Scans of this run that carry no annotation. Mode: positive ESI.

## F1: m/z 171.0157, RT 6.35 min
72.0440:5 78.9498:5 88.9526:28 89.0709:10 96.9599:3 110.9759:3 112.9660:7 114.9710:6 128.9863:10 129.9868:4 143.0022:7 155.0028:7 157.0178:100 158.0170:40

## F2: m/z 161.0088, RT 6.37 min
96.9377:39 113.0186:15 114.9486:28 115.0146:100 116.9655:22 127.0343:39 129.0303:84 130.9812:18 132.9589:48 133.0248:21 146.9731:25 146.9934:78 159.0135:90 161.0095:31

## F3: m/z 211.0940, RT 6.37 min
80.9477:6 84.9603:16 90.9479:7 104.9635:10 123.0411:37 132.9036:9 132.9585:15 150.9693:17 153.0514:14 179.0298:9 179.0651:6 193.0839:9 196.9970:11 211.0924:100

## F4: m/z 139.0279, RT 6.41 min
74.0964:100 84.9597:88 88.9526:69 96.0788:7 97.0072:5 97.0643:5 102.9699:19 106.9626:11 111.0235:21 112.9659:5 114.0888:22 120.9795:5 121.0399:5 125.0395:18

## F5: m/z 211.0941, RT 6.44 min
80.9477:7 84.9598:13 90.9480:8 104.9640:10 118.9437:8 123.0414:41 132.9028:12 132.9581:11 137.0584:7 150.9688:20 179.0271:9 193.0807:8 196.9987:8 211.0928:100

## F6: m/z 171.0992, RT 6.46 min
79.9479:8 88.9523:33 89.0708:9 94.9553:5 96.9596:5 112.9659:11 114.9708:7 128.9867:11 129.9850:6 143.0017:8 155.0022:8 157.0177:100 158.0171:64 171.0990:92

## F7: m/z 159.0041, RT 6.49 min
96.9375:34 113.0187:14 114.9480:25 115.0144:100 116.9654:24 127.0342:38 129.0303:86 130.9825:15 132.9585:44 133.0256:20 133.0638:12 146.9727:25 146.9927:72 147.0187:16

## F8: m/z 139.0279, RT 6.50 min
74.0964:100 74.9305:3 84.9597:59 88.9525:47 96.0781:4 102.9699:11 106.9629:8 111.0232:17 112.9652:4 114.0886:17 121.0407:3 121.0650:3 125.0390:15

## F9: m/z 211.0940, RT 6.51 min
80.9476:9 84.9597:11 104.9637:13 118.9420:8 123.0415:38 132.9025:11 132.9583:14 137.0580:7 150.9689:22 164.9469:8 164.9778:8 179.0282:11 196.9976:9 211.0927:100

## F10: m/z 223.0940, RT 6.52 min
84.9595:32 90.9475:7 145.9667:11 149.0224:7 149.9603:10 162.9968:15 163.0289:7 163.9765:15 177.9665:22 191.0272:7 192.9652:7 205.0839:19 208.9581:7 223.0934:100

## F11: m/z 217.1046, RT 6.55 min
84.9594:6 123.0807:6 154.9953:5 157.0191:4 170.9890:4 173.0060:12 185.0058:25 187.0215:4 189.0000:19 199.0219:6 202.9656:8 203.0158:79 204.0168:4 217.1037:100

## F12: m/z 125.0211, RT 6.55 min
69.0331:3 78.9970:5 79.0540:2 88.9521:5 92.9501:2 93.0127:11 97.0071:14 97.0645:3 106.9635:2 111.0231:100

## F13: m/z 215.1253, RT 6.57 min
74.0960:6 84.9592:8 132.9030:18 141.0016:3 142.0033:5 157.0254:6 158.9274:4 176.9394:4 182.9030:19 182.9381:3 187.0245:3 200.9488:4 201.0423:6 215.1261:100

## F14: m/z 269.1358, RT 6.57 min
84.9597:19 123.0417:51 181.0833:100 181.1199:4 182.0876:4 192.9637:4 210.8985:7 219.0291:4 222.8987:7 222.9764:10 228.9100:5 237.0431:8 240.9083:16 255.0505:5

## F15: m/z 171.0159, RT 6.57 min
78.9497:5 82.0251:4 88.9525:32 89.0711:9 112.9653:5 114.9704:6 128.9870:7 139.0073:6 143.0046:5 155.0032:8 157.0177:100 158.0167:56

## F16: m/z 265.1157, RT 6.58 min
84.9597:34 158.9274:36 186.9229:17 190.9855:23 202.9847:50 204.9322:23 205.0741:23 214.9172:19 220.9951:88 232.9281:100 233.0026:24 233.0702:46 250.9384:57 251.0046:44

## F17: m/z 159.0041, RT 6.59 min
88.0216:12 96.9374:38 113.0187:15 114.9485:26 115.0145:100 116.9659:23 127.0346:39 129.0302:84 130.9819:14 132.9585:38 133.0251:22 146.9728:27 146.9928:58 147.0176:16

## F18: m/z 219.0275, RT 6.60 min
84.9598:5 154.9421:2 156.9915:3 172.9494:4 172.9858:3 173.0144:3 175.0014:17 186.9998:14 189.0167:3 190.9942:17 191.0601:3 203.1427:4 205.0114:100 206.9803:3

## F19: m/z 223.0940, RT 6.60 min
84.9597:31 102.9696:7 145.9658:10 149.9607:9 162.9969:13 163.0295:13 163.9768:11 164.0399:9 177.0482:22 177.9644:16 195.9763:7 205.0427:26 205.0837:18 223.0935:100

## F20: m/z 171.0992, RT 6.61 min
72.0445:4 78.9498:6 88.9524:29 89.0709:9 112.9656:9 114.9708:8 115.9702:4 128.9863:12 129.9859:7 143.0025:7 155.0023:6 157.0177:100 158.0168:56 171.0995:34

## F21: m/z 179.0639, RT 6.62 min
84.9597:13 86.9551:4 88.9522:3 90.9475:8 104.9629:7 118.9421:4 119.0189:10 132.9570:11 136.9533:4 147.0167:5 150.9681:7 159.0133:5 164.0401:10 179.0638:100

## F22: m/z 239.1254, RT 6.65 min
84.9593:8 123.0424:5 163.0726:4 176.9513:5 181.0830:6 181.9171:6 194.9619:18 206.9632:6 207.0976:7 208.9756:6 210.9543:4 221.1159:16 224.9718:30 239.1289:100

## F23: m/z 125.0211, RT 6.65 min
69.0333:4 78.9968:4 88.9524:4 92.9495:3 93.0124:11 97.0077:16 97.0642:4 107.0851:2 111.0232:100

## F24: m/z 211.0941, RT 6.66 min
80.9479:6 84.9595:13 104.9630:6 123.0417:22 132.9024:7 132.9586:10 137.0563:8 150.9688:16 151.0748:5 164.9474:5 165.0892:5 179.0274:10 196.9971:9 211.0928:100

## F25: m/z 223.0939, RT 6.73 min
84.9597:40 90.9474:6 105.9340:7 145.9666:15 149.0226:10 149.9609:12 162.9964:14 163.0285:8 163.9770:15 177.9663:21 177.9969:6 205.0832:12 208.9571:12 223.0934:100

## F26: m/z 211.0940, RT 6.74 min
80.9476:6 84.9592:12 104.9629:6 123.0416:31 132.9022:7 132.9570:9 136.9537:4 139.0356:4 150.9681:13 164.9486:6 179.0254:9 182.9825:5 196.9941:5 211.0929:100

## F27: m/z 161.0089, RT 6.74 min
96.9376:33 113.0191:14 114.9481:26 115.0146:100 116.9654:18 127.0348:38 129.0304:83 132.9585:37 133.0248:20 146.9727:23 146.9929:58 147.0185:14 159.0135:75 161.0102:21

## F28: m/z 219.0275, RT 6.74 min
84.9600:4 156.9919:4 172.9515:4 172.9869:4 175.0011:17 187.0000:15 189.0160:2 190.9950:18 191.0609:4 203.1432:4 205.0114:100 206.0128:2 206.9817:2 219.0240:11

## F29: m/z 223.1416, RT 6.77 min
84.9595:24 90.9474:6 145.9666:9 149.0237:5 149.9611:8 162.9967:10 163.0292:5 163.9775:11 167.9723:5 177.9643:16 191.0249:5 192.9662:5 205.0835:7 223.1413:100

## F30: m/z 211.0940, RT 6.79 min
72.9372:4 84.9599:11 104.9633:7 123.0416:18 132.9026:6 132.9594:9 150.9695:14 151.0725:4 165.0916:5 179.0282:10 179.0664:7 193.0886:5 196.9973:6 211.0929:100

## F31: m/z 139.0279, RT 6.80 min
74.0963:100 84.9596:63 88.9523:54 90.9520:4 96.0781:8 97.0649:4 102.9698:10 106.9629:11 111.0235:19 112.9644:4 114.0887:19 120.9810:4 121.0384:5 125.0385:16

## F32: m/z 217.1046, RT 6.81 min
80.9470:4 84.9581:8 120.0807:32 154.9932:5 170.9866:6 173.0067:13 174.9848:3 185.0068:34 186.9654:4 189.0000:23 199.0164:8 202.9605:8 203.0163:100 204.0156:4

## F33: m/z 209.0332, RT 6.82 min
84.9596:100 98.9866:7 101.9864:3 102.9701:17 116.9995:4 120.9812:3 144.9904:13 145.9664:3 149.0122:4 162.9984:33 163.9774:3 177.0065:5 181.0051:4 192.1019:3

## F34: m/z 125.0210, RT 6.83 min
78.9974:4 88.9527:5 92.9494:4 93.0132:12 97.0073:16 97.0649:4 108.9404:2 111.0232:100

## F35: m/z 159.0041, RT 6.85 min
96.9374:33 113.0185:12 114.9482:25 115.0143:100 116.9658:19 127.0344:45 129.0301:85 130.9812:10 132.9587:33 133.0249:19 133.0634:9 146.9730:21 146.9930:53 147.0202:12

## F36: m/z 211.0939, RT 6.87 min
80.9476:4 84.9588:8 104.9630:5 123.0422:16 132.9026:4 132.9576:10 150.0628:4 150.9681:11 151.0742:16 164.9474:5 179.0277:6 179.0654:4 193.0815:5 211.0928:100

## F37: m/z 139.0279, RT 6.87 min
74.0963:100 84.9597:54 88.9524:51 90.9525:5 96.0787:6 97.0073:4 97.0653:4 102.9702:11 106.9632:9 111.0230:22 112.9658:5 114.0891:19 121.0406:4 125.0385:13

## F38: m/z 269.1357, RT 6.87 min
84.9598:7 86.0964:3 123.0415:45 143.1186:6 181.0831:74 195.1003:6 204.9653:5 211.0947:4 222.9021:6 222.9713:10 228.9128:5 237.1112:5 240.9073:10 269.1375:100

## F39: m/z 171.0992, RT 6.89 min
72.0445:5 78.9498:7 88.9525:29 89.0708:9 112.9659:9 114.9711:7 115.9700:5 128.9862:11 129.9856:8 143.0021:8 155.0023:7 157.0177:100 158.0169:64 171.0991:18

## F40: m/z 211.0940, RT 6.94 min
80.9474:7 84.9595:12 104.9635:10 123.0412:15 132.9028:9 132.9568:9 150.9684:16 151.0729:12 164.9480:8 179.0277:17 179.0663:9 193.0862:6 196.9960:10 211.0931:100

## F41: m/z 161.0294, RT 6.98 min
96.9375:30 113.0190:16 114.9481:25 115.0146:100 116.9658:18 127.0344:43 129.0303:88 130.9813:11 132.9589:37 133.0251:20 146.9730:21 146.9932:55 147.0179:14 159.0131:72

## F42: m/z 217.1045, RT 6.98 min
80.9476:4 84.9594:5 154.9945:6 156.1014:8 170.9881:4 173.0054:15 185.0055:25 186.9675:4 189.0004:23 199.0209:6 202.9632:9 203.0162:84 204.0165:5 217.1035:100

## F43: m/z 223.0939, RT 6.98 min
84.9595:54 145.9667:20 149.9603:15 162.9940:19 163.0282:12 163.9774:22 177.9650:28 177.9958:9 181.9861:9 191.0251:9 191.9819:8 208.9576:15 218.2125:9 223.0931:100

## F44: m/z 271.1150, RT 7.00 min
84.9595:32 123.0423:13 197.0786:28 200.9182:23 201.9161:15 219.9243:9 224.9648:7 228.9126:9 229.9108:7 242.9139:10 256.9032:27 257.0735:9 257.9048:21 271.1132:100

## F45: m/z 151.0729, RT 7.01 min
68.9822:9 72.9371:17 84.9595:11 86.9542:26 88.9683:22 90.9476:20 101.0083:11 102.9477:15 104.9632:100 118.9789:18 119.0188:49 122.9737:24 136.9897:14 137.0285:9

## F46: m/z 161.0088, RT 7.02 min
96.9375:37 113.0186:15 114.9482:23 115.0144:100 116.9655:21 127.0343:43 129.0303:87 132.9586:37 133.0246:18 146.9728:23 146.9930:57 147.0178:11 159.0133:74 161.0099:19

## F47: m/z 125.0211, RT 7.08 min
56.9650:2 69.0341:2 78.9971:2 79.0543:3 88.9524:3 92.9494:3 93.0123:10 97.0076:18 97.0642:2 111.0232:100

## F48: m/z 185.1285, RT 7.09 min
84.9596:15 88.9524:100 92.9487:3 104.9480:12 106.9634:36 120.9789:9 122.9578:3 124.9734:7 134.9965:4 138.9893:14 143.0021:3 152.9684:15 170.9967:4 171.9967:4

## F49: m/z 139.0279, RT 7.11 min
74.0964:100 84.9596:43 88.9523:47 90.9526:5 93.0128:3 96.0787:7 102.9705:10 106.9632:8 111.0221:15 114.0889:19 120.9806:4 125.0387:15

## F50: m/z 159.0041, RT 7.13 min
96.9376:31 113.0189:13 114.9484:22 115.0145:100 116.9656:16 127.0344:36 129.0302:88 130.9811:11 132.9592:31 133.0247:18 133.0635:9 146.9732:22 146.9936:49 147.0202:13

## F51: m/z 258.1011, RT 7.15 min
208.0643:3 226.0745:32 244.0851:100 245.0887:4 258.0971:5

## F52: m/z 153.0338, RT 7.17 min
70.9803:3 84.9595:100 88.9524:22 102.9701:11 104.9479:3 106.9632:5 107.0855:4 111.0231:11 116.9856:4 125.0388:6 125.0958:3 134.9966:3 135.0795:3 139.0170:3

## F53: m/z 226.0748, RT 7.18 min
84.9596:33 90.9766:55 184.9763:10 194.1152:100 208.0616:10 212.9608:6

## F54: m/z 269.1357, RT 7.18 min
84.9600:18 123.0417:65 155.0686:13 181.0837:100 192.9615:12 195.1025:12 204.9652:13 210.8970:10 222.8982:15 222.9757:18 228.9100:9 237.1140:9 240.9106:23 251.1293:9

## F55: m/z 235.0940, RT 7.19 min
84.9596:7 100.9910:5 119.0015:7 145.0183:6 163.0278:22 172.9583:4 179.1069:5 189.0435:19 190.9707:9 191.9683:5 207.0537:42 220.9830:16 221.9789:11 235.0942:100

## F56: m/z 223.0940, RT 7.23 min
84.9595:30 105.9348:9 145.9665:8 149.0235:8 149.9605:9 162.9953:15 163.0283:6 163.9749:15 167.9722:5 177.9645:23 195.9770:5 205.0857:5 208.9556:7 223.0940:100

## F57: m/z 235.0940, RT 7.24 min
84.9597:11 100.9914:7 119.0022:9 145.0172:6 163.0283:21 179.1086:6 181.0372:4 189.0436:26 190.9665:11 191.9685:5 207.0539:52 220.9806:21 221.9809:11 235.0951:100

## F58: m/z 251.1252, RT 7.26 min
98.9841:14 174.9543:7 188.9692:34 192.9639:14 193.0834:43 204.9647:6 205.0124:10 206.9796:100 207.9803:9 218.9804:37 220.9952:8 222.9783:7 236.9906:67 237.9909:7

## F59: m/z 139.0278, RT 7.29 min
74.0963:100 84.9597:44 88.9524:53 90.9523:7 96.0785:5 97.0072:4 97.0647:3 102.9700:8 106.9627:11 111.0231:17 114.0893:24 120.9634:4 120.9825:4 125.0390:16

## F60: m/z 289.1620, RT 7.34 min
84.9598:9 90.9764:24 200.9198:7 214.9345:4 216.9135:7 220.9348:12 224.9203:7 229.0931:8 234.9237:5 242.9288:63 243.9307:4 257.0904:8 260.9406:14 289.1623:100

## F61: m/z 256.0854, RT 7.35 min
84.9596:21 103.0611:11 131.0554:10 196.9205:17 200.9188:11 210.0763:12 210.9506:10 214.9313:18 216.9135:12 228.0905:100 241.9337:13 242.9287:72 246.1010:38 256.0823:34

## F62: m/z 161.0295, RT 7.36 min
96.9377:30 113.0189:15 114.9483:22 115.0145:100 116.9657:16 127.0348:41 129.0303:86 130.9810:11 132.9585:33 133.0251:17 146.9727:19 146.9928:49 147.0182:13 159.0133:60

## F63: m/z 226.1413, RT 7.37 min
84.9598:3 90.9766:5 161.0647:3 183.0781:4 194.1150:100 195.1200:4 205.0898:6 226.1421:28

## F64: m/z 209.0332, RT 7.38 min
84.9596:100 98.9865:7 101.9860:2 102.9702:15 116.9999:4 120.9803:4 131.0022:2 144.9905:12 145.9676:3 149.0118:4 162.9989:31 163.9779:2 177.0081:5 181.0064:4

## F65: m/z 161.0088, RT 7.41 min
96.9375:27 113.0185:15 114.9484:22 115.0144:100 116.9655:15 127.0345:42 129.0302:87 132.9587:32 133.0249:21 146.9729:22 146.9931:49 147.0177:13 159.0131:58 161.0105:14

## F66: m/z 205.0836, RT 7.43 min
84.9598:13 96.9624:9 127.9556:9 145.9663:24 158.9648:11 159.0152:7 163.0018:10 163.9769:22 172.9842:12 176.9799:9 177.9563:46 190.9959:100 191.9707:34 205.0813:32

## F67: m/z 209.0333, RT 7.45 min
84.9597:100 98.9868:6 102.9701:16 116.9999:4 120.9803:5 144.9902:12 149.0116:3 163.0000:34 163.9749:3 177.0081:4 181.0063:4

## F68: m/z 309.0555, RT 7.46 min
90.9766:23 159.0655:9 163.0726:3 169.0462:3 181.0471:24 197.0393:6 218.8680:7 241.0679:100 241.1159:2 242.0701:4 251.0877:3 262.9272:4 263.9055:3 277.9155:2

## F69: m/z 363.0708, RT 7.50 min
65.9149:4 134.0083:5 159.0649:100 173.0121:6 242.9788:5 303.0374:15

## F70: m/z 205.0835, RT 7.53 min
84.9596:13 96.9626:8 127.9563:8 145.9664:25 158.9640:11 159.0146:8 159.9450:7 163.0024:9 163.9768:23 172.9841:12 177.9560:48 190.9958:100 191.9707:39 205.0816:29

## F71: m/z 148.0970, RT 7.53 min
84.9596:100 88.0757:3 102.9701:16 111.0231:3 120.9809:4 121.0760:3 125.0028:2 134.0475:2

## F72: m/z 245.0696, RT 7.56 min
84.9599:4 175.0274:4 183.9118:28 195.0331:10 198.9883:5 199.9431:8 201.9223:14 203.9385:6 213.0430:47 213.9591:9 217.9543:18 219.9332:4 231.0537:100 231.9696:9

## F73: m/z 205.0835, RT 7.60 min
84.9598:13 96.9623:9 127.9557:9 145.9662:26 158.9636:14 159.0132:9 159.9447:7 163.0022:11 163.9771:25 172.9836:11 177.9562:48 190.9958:100 191.9702:38 205.0820:33

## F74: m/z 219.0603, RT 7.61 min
84.9597:5 156.9917:4 172.9509:4 172.9874:4 173.0155:3 175.0013:19 186.9996:15 190.9945:17 191.0607:3 203.1445:4 204.9656:3 205.0113:100 206.0135:3 219.0617:81

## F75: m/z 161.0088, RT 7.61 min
96.9374:28 113.0188:17 114.9483:17 115.0144:100 116.9657:14 127.0343:43 129.0303:88 132.9588:31 133.0248:23 146.9730:19 146.9931:42 147.0180:11 159.0131:55 161.0100:14

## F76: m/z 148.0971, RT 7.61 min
84.9596:100 88.0757:3 102.9702:17 111.0229:3 120.9808:4

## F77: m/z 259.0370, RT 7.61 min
72.9370:2 84.9596:3 197.0665:3 211.0039:7 215.0772:15 229.0161:15 229.0837:3 233.0883:8 247.0262:100 247.0844:3 248.0290:2

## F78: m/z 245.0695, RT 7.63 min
153.0226:3 157.0167:4 175.0273:3 183.9118:12 195.0325:12 199.9425:4 201.9229:6 213.0429:50 213.9583:4 217.9533:7 231.0535:100 231.9698:3 232.0565:3 245.0703:4

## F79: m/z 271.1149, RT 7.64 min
84.9596:13 123.0413:13 125.0201:9 137.0566:7 197.0779:49 200.9164:9 201.9137:6 228.9097:6 239.0644:6 256.9054:15 257.0184:6 257.0734:8 257.9032:16 271.1172:100

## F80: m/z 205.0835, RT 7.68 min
84.9595:12 96.9622:8 127.9549:8 145.9660:24 158.9642:14 159.0141:7 163.0023:9 163.9770:22 172.9844:13 176.9798:8 177.9563:42 190.9957:100 191.9707:36 205.0820:21

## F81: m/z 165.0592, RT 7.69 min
84.9596:100 102.9701:16 104.9481:3 106.9636:3 116.9857:6 120.0199:3 120.9807:5 134.9962:7

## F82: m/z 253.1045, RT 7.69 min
84.9594:16 98.9840:28 123.0415:100 165.0529:26 190.9668:15 206.9266:14 208.9779:33 217.8728:8 220.9741:10 221.1179:8 224.9355:14 238.9421:13 238.9789:7 239.0150:19

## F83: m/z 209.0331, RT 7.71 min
84.9596:100 98.9866:6 102.9702:15 116.9999:3 120.9815:3 135.0083:2 144.9906:11 149.0125:4 163.0003:33 177.0098:5 181.0049:4

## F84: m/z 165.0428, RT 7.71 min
84.9596:100 102.9702:10 104.9479:3 106.9637:3 116.9858:8 120.0198:3 134.9963:5

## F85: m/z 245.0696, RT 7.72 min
84.9595:16 157.0969:11 183.9121:100 185.9288:12 198.9888:18 199.9431:30 201.9223:51 203.9370:22 213.0446:44 213.9590:34 217.9539:63 219.9331:11 231.0560:90 231.9689:35

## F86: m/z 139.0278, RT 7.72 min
56.9646:3 74.0963:100 84.9596:35 88.9524:39 90.9519:7 96.0784:3 102.9705:6 106.9632:9 111.0233:16 111.0781:3 114.0887:18 120.9802:3 121.0408:3 125.0378:20

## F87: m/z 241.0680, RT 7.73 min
84.9598:7 105.0336:8 159.0647:25 181.0470:87 183.9118:100 185.9280:9 196.9221:7 201.9225:66 203.9393:18 213.9223:6 219.9329:26 226.9531:12 227.9382:53 229.9184:15

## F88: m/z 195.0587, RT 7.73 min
84.9596:100 89.9398:12 90.9477:9 102.9700:13 105.9347:51 107.9500:9 123.9452:19 148.9755:14 149.9605:70 163.0318:42 163.9763:11 164.0396:16 167.9712:31 195.0589:18

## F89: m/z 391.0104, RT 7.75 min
149.0232:13 226.9701:5 244.9801:100 245.9808:4 258.9964:4 391.0095:59

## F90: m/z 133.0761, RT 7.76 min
56.9424:17 68.9821:19 72.9373:9 74.9525:10 86.9926:17 88.0752:8 88.9687:6 90.9474:11 101.0081:7 104.9633:25 105.0032:10 118.9421:8 119.0185:21 133.0759:100

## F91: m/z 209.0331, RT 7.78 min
84.9596:100 98.9865:6 101.9868:3 102.9701:15 116.9991:4 120.9808:4 144.9905:11 149.0114:4 162.9988:32 177.0075:5 181.0067:4

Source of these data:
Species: Mus musculus
MS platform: Q Exactive HF
Study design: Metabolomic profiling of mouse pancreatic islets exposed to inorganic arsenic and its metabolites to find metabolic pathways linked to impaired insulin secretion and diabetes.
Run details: material: pancreatic islets
Study: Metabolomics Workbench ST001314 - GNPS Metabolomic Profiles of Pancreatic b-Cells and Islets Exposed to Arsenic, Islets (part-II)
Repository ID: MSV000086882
